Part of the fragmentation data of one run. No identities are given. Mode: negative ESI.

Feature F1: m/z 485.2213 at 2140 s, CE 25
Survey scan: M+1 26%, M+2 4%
202.0788 <999> 202.1012 <104> 202.0437 <52> 96.9597 <46>
202.1075 <42>

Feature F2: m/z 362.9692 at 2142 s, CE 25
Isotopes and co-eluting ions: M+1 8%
318.9797 <999> 168.9893 <785> 202.0788 <520> 118.9923 <268>
202.1012 <61> 319.9831 <61>

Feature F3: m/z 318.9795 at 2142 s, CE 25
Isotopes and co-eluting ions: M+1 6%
168.9893 <999> 318.9798 <868> 118.9923 <399> 202.0788 <183>

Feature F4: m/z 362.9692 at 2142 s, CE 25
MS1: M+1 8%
168.9893 <999> 318.9798 <964> 202.0788 <936> 118.9923 <358>
202.1012 <115> 319.9829 <76> 202.0498 <67> 202.1144 <46>
202.8870 <45> 169.9927 <42>

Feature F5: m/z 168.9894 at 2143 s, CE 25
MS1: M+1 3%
168.9894 <999> 144.0540 <36> 73.9529 <28> 53.0779 <27>
93.0407 <27> 76.9060 <25>

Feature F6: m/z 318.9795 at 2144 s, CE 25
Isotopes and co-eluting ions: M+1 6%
168.9893 <999> 318.9797 <570> 118.9923 <414> 202.0788 <310>
169.9926 <53>

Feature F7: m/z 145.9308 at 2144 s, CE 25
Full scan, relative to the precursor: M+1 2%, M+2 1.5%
101.0606 <999> 83.0498 <807> 100.9334 <755> 133.1318 <377>
67.9967 <343>

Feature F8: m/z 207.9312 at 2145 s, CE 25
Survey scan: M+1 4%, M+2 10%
202.0788 <999> 202.1011 <97> 101.9406 <73> 202.1075 <43>

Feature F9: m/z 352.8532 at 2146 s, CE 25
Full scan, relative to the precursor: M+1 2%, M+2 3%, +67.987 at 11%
202.0788 <999> 202.1010 <89> 202.0442 <50> 146.9386 <50>
202.1076 <46>

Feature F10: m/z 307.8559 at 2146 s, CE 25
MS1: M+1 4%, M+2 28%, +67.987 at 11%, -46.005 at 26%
202.0788 <999> 202.1012 <100> 217.8607 <90> 202.0499 <68>
202.0443 <56> 202.1074 <46>

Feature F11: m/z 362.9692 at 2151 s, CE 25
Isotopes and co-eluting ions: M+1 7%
168.9893 <999> 318.9798 <797> 202.0788 <627> 118.9923 <323>
202.1012 <68> 319.9831 <53>

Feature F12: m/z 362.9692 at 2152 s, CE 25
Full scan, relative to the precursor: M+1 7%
168.9893 <999> 318.9798 <985> 202.0788 <958> 118.9923 <331>
202.1009 <90> 319.9832 <82> 202.1077 <63>

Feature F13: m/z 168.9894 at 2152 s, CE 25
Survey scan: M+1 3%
168.9893 <999> 150.9398 <32> 130.9068 <25> 58.3951 <22>

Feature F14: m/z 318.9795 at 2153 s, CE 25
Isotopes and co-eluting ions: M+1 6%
168.9893 <999> 318.9798 <645> 118.9923 <402> 202.0788 <187>

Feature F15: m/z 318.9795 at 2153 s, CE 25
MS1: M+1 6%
168.9893 <999> 318.9798 <722> 118.9923 <376> 202.0788 <269>
169.9927 <49>

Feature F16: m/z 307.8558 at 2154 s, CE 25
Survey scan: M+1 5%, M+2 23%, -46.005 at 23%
202.0788 <999> 217.8608 <102> 202.1011 <98> 202.0498 <88>
235.8715 <56> 173.8709 <43> 189.8655 <41>

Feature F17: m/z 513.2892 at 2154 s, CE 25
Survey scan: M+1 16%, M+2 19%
202.0788 <999> 513.2900 <168> 202.1010 <115> 202.1075 <60>

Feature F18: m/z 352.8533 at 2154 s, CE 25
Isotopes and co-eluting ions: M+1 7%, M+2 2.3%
202.0788 <999> 146.9384 <89> 202.1013 <87> 102.9485 <79>
174.8786 <63> 202.0497 <63> 202.1073 <51> 218.8684 <42>
190.9286 <41>

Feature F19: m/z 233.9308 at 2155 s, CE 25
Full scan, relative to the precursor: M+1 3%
202.0788 <999> 202.1010 <102> 202.0499 <93> 143.9354 <90>
99.9453 <90>

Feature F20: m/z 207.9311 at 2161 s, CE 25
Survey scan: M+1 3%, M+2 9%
202.0788 <999> 101.9406 <128> 202.1010 <103> 145.9308 <70>
117.9358 <58> 202.0442 <54> 162.9828 <52> 202.1075 <44>
118.9925 <41>

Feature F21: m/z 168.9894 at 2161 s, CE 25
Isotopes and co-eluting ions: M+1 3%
168.9893 <999> 150.9389 <47> 55.0730 <31> 148.0580 <27>

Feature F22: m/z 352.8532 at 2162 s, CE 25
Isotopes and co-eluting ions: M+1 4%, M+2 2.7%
202.0788 <999> 146.9385 <137> 102.9485 <106> 174.8786 <100>
202.1012 <97> 218.8687 <68> 202.0436 <65> 202.1074 <54>
190.9285 <48>

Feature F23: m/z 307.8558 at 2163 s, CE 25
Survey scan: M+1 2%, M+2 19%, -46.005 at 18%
202.0788 <999> 217.8607 <187> 173.8707 <99> 202.1011 <90>
202.0437 <58> 202.1078 <49> 189.8657 <47> 101.9407 <46>

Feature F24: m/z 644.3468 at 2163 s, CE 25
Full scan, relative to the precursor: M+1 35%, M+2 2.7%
202.0788 <999> 202.1010 <99> 202.0501 <90>

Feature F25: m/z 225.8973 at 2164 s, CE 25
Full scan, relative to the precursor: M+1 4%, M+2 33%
202.0788 <999> 135.9018 <137> 202.1012 <78> 202.0499 <73>
91.9118 <63>

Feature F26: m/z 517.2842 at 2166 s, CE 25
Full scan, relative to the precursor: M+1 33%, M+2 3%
202.0788 <999> 202.1012 <99> 202.0501 <77>

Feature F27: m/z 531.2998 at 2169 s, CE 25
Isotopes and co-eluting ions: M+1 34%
202.0788 <999> 202.1012 <99> 202.0499 <98>

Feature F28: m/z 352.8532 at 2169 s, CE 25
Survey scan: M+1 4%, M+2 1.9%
202.0788 <999> 146.9385 <117> 102.9485 <106> 218.8686 <104>
202.1011 <101> 174.8785 <99> 202.0500 <88>

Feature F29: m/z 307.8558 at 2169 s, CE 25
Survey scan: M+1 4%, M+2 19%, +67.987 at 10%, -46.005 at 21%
202.0788 <999> 217.8607 <196> 202.1013 <96> 173.8707 <86>
202.0436 <60> 202.1074 <52> 145.9307 <50> 101.9407 <46>
189.8656 <43> 263.8661 <43>

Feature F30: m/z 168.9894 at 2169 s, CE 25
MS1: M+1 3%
168.9893 <999> 156.9967 <27> 63.3821 <26> 54.2433 <26>
96.2296 <26> 119.5185 <22>

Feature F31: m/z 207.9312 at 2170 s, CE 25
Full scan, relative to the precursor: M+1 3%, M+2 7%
202.0788 <999> 101.9407 <136> 202.1011 <103> 145.9306 <98>
202.0504 <77> 117.9356 <69> 162.9827 <65>

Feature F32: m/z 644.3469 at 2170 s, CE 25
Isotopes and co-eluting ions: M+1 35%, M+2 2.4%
202.0788 <999> 202.1011 <109> 202.0434 <56> 202.1075 <40>

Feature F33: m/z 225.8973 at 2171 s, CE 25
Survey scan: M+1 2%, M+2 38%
202.0788 <999> 135.9018 <231> 91.9118 <119> 202.1012 <105>

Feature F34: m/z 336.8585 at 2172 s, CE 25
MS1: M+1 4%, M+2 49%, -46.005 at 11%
202.0788 <999> 202.1011 <99> 146.9385 <68> 202.1075 <47>

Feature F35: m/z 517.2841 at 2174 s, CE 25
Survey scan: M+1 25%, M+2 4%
202.0788 <999> 517.2841 <756> 202.1010 <94> 202.0499 <84>

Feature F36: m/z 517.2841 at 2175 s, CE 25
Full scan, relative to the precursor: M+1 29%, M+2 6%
202.0788 <999> 517.2844 <377> 202.1012 <98> 202.1073 <43>
96.9599 <41>

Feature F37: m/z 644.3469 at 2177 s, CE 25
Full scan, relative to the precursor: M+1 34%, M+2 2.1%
202.0788 <999> 644.3466 <784> 202.1012 <121> 202.1073 <48>

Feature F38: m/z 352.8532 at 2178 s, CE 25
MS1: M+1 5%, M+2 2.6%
202.0788 <999> 146.9385 <188> 102.9485 <133> 202.1012 <102>
218.8685 <100> 174.8787 <95> 202.0495 <70> 190.9285 <63>
236.8791 <55> 202.1073 <50> 280.8689 <40>

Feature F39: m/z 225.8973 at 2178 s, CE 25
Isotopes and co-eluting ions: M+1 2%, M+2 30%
202.0788 <999> 135.9018 <179> 91.9118 <131> 202.1011 <107>
202.0500 <107>

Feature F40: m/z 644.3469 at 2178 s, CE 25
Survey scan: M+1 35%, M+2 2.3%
202.0788 <999> 202.1009 <99> 202.0433 <57> 202.1078 <51>

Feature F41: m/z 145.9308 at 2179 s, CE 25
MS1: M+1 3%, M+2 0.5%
101.0605 <999> 83.0500 <627> 129.1425 <518> 80.9954 <451>
94.9349 <446> 116.0766 <418> 61.0039 <392> 119.0517 <386>

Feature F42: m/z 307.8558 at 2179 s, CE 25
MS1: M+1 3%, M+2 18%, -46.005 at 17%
202.0788 <999> 217.8607 <220> 173.8707 <125> 202.1012 <110>
202.0500 <87> 101.9406 <72> 145.9306 <56> 202.8878 <43>

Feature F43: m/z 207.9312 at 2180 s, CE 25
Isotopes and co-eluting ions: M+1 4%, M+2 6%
202.0788 <999> 101.9406 <141> 202.0500 <109> 145.9307 <97>
202.1009 <88> 162.9828 <70> 118.9927 <49> 87.9249 <45>
117.9356 <44>

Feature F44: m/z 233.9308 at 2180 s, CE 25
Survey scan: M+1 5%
202.0788 <999> 99.9453 <155> 143.9353 <109> 202.1012 <103>

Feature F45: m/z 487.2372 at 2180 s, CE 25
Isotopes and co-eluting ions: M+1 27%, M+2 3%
202.0788 <999> 202.1012 <114>

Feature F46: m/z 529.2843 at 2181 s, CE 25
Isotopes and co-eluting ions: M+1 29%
202.0788 <999> 529.2856 <237> 202.1011 <94> 202.0500 <76>
202.8876 <43>

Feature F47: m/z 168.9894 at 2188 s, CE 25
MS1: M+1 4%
168.9893 <999> 51.8066 <33> 68.8220 <27> 110.4498 <26>
109.1849 <26> 52.0803 <25> 73.0862 <24>

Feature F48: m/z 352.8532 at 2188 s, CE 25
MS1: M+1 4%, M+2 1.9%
202.0788 <999> 146.9385 <194> 102.9484 <145> 202.1011 <92>
218.8687 <90> 174.8786 <89> 202.0500 <82> 190.9284 <54>
118.9434 <43> 280.8690 <43> 202.1074 <41>

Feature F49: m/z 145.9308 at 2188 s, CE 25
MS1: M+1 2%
83.0499 <999> 101.0607 <689> 87.0086 <513> 126.0026 <482>
114.8496 <480> 80.9954 <420>

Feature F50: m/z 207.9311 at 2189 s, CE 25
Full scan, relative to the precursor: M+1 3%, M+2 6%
202.0788 <999> 101.9406 <170> 145.9307 <138> 202.1011 <106>
162.9828 <70> 117.9356 <66>

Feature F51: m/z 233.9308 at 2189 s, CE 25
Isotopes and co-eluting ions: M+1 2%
202.0788 <999> 143.9352 <139> 99.9453 <122> 202.1011 <92>

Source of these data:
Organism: Homo sapiens
Mass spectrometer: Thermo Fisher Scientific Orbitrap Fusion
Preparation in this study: Milk and stool extracted with ice-cold methanol (stool in methanol:water 1:1, bead-beaten), diluted 1:10; reversed-phase Luna C18 LC, Orbitrap Fusion, positive and negative mode, 120,000 resolution.
Material: infant stool
Clinical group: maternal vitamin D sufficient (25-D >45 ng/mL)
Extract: methanol
This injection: sample source: Infant Stool MS Ionization; chromatography: Reversed phase; Phenomenex Luna C18 (100 mm x 1 mm, 3-micron, 100 angstrom Pore)
Project: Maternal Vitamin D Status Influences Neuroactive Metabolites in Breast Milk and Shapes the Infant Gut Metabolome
